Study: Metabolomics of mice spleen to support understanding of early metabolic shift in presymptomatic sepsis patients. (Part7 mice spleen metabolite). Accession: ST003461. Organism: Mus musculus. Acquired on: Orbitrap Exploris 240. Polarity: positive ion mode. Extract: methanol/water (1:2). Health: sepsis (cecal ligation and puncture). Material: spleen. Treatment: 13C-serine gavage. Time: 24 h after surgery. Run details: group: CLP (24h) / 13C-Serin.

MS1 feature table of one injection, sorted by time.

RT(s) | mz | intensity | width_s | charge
624 | 570.356 | 3.4e5 | 4 | 1
625 | 299.258 | 3.4e5 | 5 | -
628 | 364.342 | 5.4e5 | 5 | 1
628 | 471.236 | 4.9e5 | 5 | 1
628 | 371.101 | 3.8e5 | 5 | 1
628 | 444.299 | 3.4e5 | 5 | 1
628 | 449.254 | 3.3e5 | 5 | -
631 | 228.232 | 4.1e5 | 6 | 1
633 | 644.494 | 4.0e5 | 6 | 1
634 | 600.468 | 4.6e5 | 11 | 1
635 | 408.368 | 5.6e5 | 5 | 1
636 | 488.325 | 7.5e5 | 5 | 1
636 | 379.238 | 4.4e5 | 5 | 1
636 | 496.340 | 3.1e5 | 5 | 1
636 | 493.281 | 2.9e5 | 5 | -
637 | 546.355 | 4.6e5 | 5 | 1
639 | 325.235 | 1.8e6 | 4 | 1
639 | 172.133 | 8.6e5 | 6 | 1
639 | 303.253 | 8.1e5 | 5 | 1
639 | 194.115 | 7.0e5 | 6 | -
639 | 285.242 | 6.7e5 | 5 | 1
639 | 155.107 | 4.9e5 | 9 | -
639 | 188.128 | 3.0e5 | 5 | -
643 | 532.351 | 7.7e5 | 5 | 1
643 | 452.395 | 7.0e5 | 5 | 1
643 | 705.437 | 3.1e5 | 6 | 2
643 | 688.521 | 3.0e5 | 5 | 1
646 | 683.424 | 3.2e5 | 7 | 2
647 | 661.411 | 4.9e5 | 6 | 2
648 | 556.442 | 5.5e5 | 6 | -
649 | 639.398 | 6.3e5 | 6 | 2
650 | 512.416 | 6.1e5 | 5 | -
650 | 368.425 | 3.6e5 | 62 | 1
650 | 576.378 | 3.5e5 | 5 | 1
651 | 617.385 | 8.0e5 | 6 | 2
651 | 496.421 | 7.9e5 | 5 | 1
651 | 468.390 | 4.8e5 | 7 | 1
652 | 336.326 | 3.4e5 | 11 | -
653 | 595.372 | 9.1e5 | 6 | 2
653 | 424.363 | 3.3e5 | 7 | -
655 | 573.358 | 9.9e5 | 6 | 2
657 | 540.447 | 3.8e5 | 5 | 1
657 | 551.345 | 8.8e5 | 6 | 2
658 | 399.359 | 4.7e5 | 5 | 1
659 | 529.332 | 8.2e5 | 5 | 2
660 | 732.547 | 3.3e5 | 5 | 1
661 | 507.319 | 5.8e5 | 6 | 2
662 | 253.214 | 7.7e5 | 5 | 1
662 | 688.521 | 4.2e5 | 5 | 1
662 | 255.232 | 3.9e5 | 7 | -
663 | 485.306 | 3.7e5 | 6 | 1
664 | 644.494 | 6.4e5 | 5 | 1
665 | 522.355 | 6.5e5 | 8 | 1
666 | 600.468 | 7.4e5 | 5 | 1
666 | 908.552 | 3.3e5 | 5 | 1
666 | 391.284 | 3.1e6 | 12 | 1
666 | 413.266 | 1.0e6 | 13 | 1
667 | 556.442 | 8.8e5 | 5 | 1
668 | 864.526 | 3.9e5 | 5 | 1
669 | 512.416 | 1.1e6 | 5 | 1
670 | 682.290 | 2.1e6 | 119 | -
670 | 468.390 | 1.4e6 | 5 | 1
670 | 820.500 | 4.4e5 | 6 | 1
671 | 275.258 | 2.2e6 | 5 | 1
671 | 292.285 | 3.3e5 | 5 | -
672 | 654.332 | 1.7e6 | 6 | 1
672 | 424.363 | 1.2e6 | 5 | 1
672 | 659.287 | 3.2e5 | 5 | -
673 | 380.337 | 9.0e5 | 5 | 1
673 | 363.311 | 5.4e5 | 5 | 1
673 | 776.473 | 3.9e5 | 6 | 1
674 | 319.284 | 1.0e6 | 5 | 1
674 | 336.311 | 6.5e5 | 5 | 1
676 | 683.294 | 6.3e5 | 109 | -
676 | 732.447 | 4.1e5 | 7 | 1
677 | 269.248 | 3.8e5 | 5 | -
678 | 688.421 | 3.3e5 | 6 | 1
682 | 572.371 | 3.0e5 | 5 | 1
684 | 746.563 | 2.9e5 | 9 | 1
686 | 678.338 | 4.5e5 | 103 | -
687 | 702.536 | 4.5e5 | 8 | 1
688 | 660.308 | 8.5e5 | 117 | -
688 | 658.510 | 5.9e5 | 8 | 1
691 | 614.484 | 7.0e5 | 9 | 1
691 | 699.267 | 3.0e5 | 114 | -
692 | 570.458 | 8.8e5 | 8 | 1
695 | 526.431 | 9.3e5 | 8 | 1
696 | 553.407 | 4.6e5 | 28 | -
697 | 482.405 | 8.2e5 | 9 | 1
697 | 522.355 | 4.3e5 | 6 | 1
698 | 438.379 | 5.8e5 | 9 | -
699 | 371.363 | 3.0e5 | 5 | -
699 | 394.353 | 2.9e5 | 9 | 1
699 | 255.232 | 4.6e5 | 6 | 1
701 | 315.253 | 4.5e5 | 7 | 1
704 | 371.315 | 1.2e6 | 13 | 1
704 | 702.536 | 3.9e5 | 7 | -
705 | 371.101 | 3.1e5 | 6 | 1
705 | 554.176 | 6.7e5 | 5 | 1
707 | 658.510 | 5.3e5 | 7 | 1
709 | 614.484 | 6.8e5 | 8 | 1
711 | 430.389 | 7.0e5 | 5 | 1
712 | 570.458 | 7.8e5 | 8 | 1
715 | 440.410 | 1.8e6 | 5 | 1
715 | 526.431 | 7.6e5 | 8 | -
717 | 482.405 | 7.5e5 | 8 | -
717 | 642.479 | 2.8e5 | 9 | 1
719 | 300.290 | 3.5e5 | 7 | 1
722 | 598.452 | 2.9e5 | 9 | 1
729 | 510.400 | 3.0e5 | 9 | 1
731 | 278.245 | 8.0e5 | 6 | 1
742 | 87.078 | 4.3e5 | 5 | -
742 | 482.405 | 2.8e5 | 7 | 1
744 | 331.284 | 5.3e5 | 7 | 1
745 | 353.266 | 1.1e6 | 7 | 1
745 | 289.274 | 3.0e5 | 13 | -
745 | 313.274 | 4.5e5 | 9 | 1
745 | 479.371 | 3.1e5 | 32 | -
763 | 628.499 | 3.2e5 | 12 | 1
767 | 87.079 | 5.7e5 | 5 | -
767 | 584.473 | 3.7e5 | 12 | 1
769 | 540.447 | 4.5e5 | 12 | 1
772 | 496.421 | 4.2e5 | 13 | 1
775 | 304.261 | 3.2e5 | 6 | -
776 | 452.395 | 3.7e5 | 8 | 1
776 | 282.279 | 1.2e6 | 7 | 1
780 | 239.237 | 4.0e5 | 6 | -
781 | 348.311 | 2.0e6 | 6 | 1
781 | 683.543 | 5.3e5 | 5 | 1
781 | 374.307 | 3.3e5 | 5 | 1
782 | 369.240 | 1.6e6 | 7 | 1
782 | 362.327 | 4.3e5 | 7 | -
801 | 540.447 | 2.9e5 | 11 | 1
803 | 346.274 | 3.8e5 | 7 | 1
805 | 496.421 | 2.9e5 | 10 | -
839 | 496.421 | 2.9e5 | 8 | 1
841 | 452.395 | 2.8e5 | 7 | 1
844 | 649.303 | 3.3e5 | 45 | -
849 | 654.259 | 6.0e5 | 45 | 1
857 | 132.958 | 2.1e6 | 72 | -
877 | 313.330 | 6.4e5 | 14 | -
879 | 312.326 | 2.9e6 | 15 | -
889 | 412.378 | 3.0e5 | 7 | -
895 | 628.195 | 3.1e5 | 7 | -
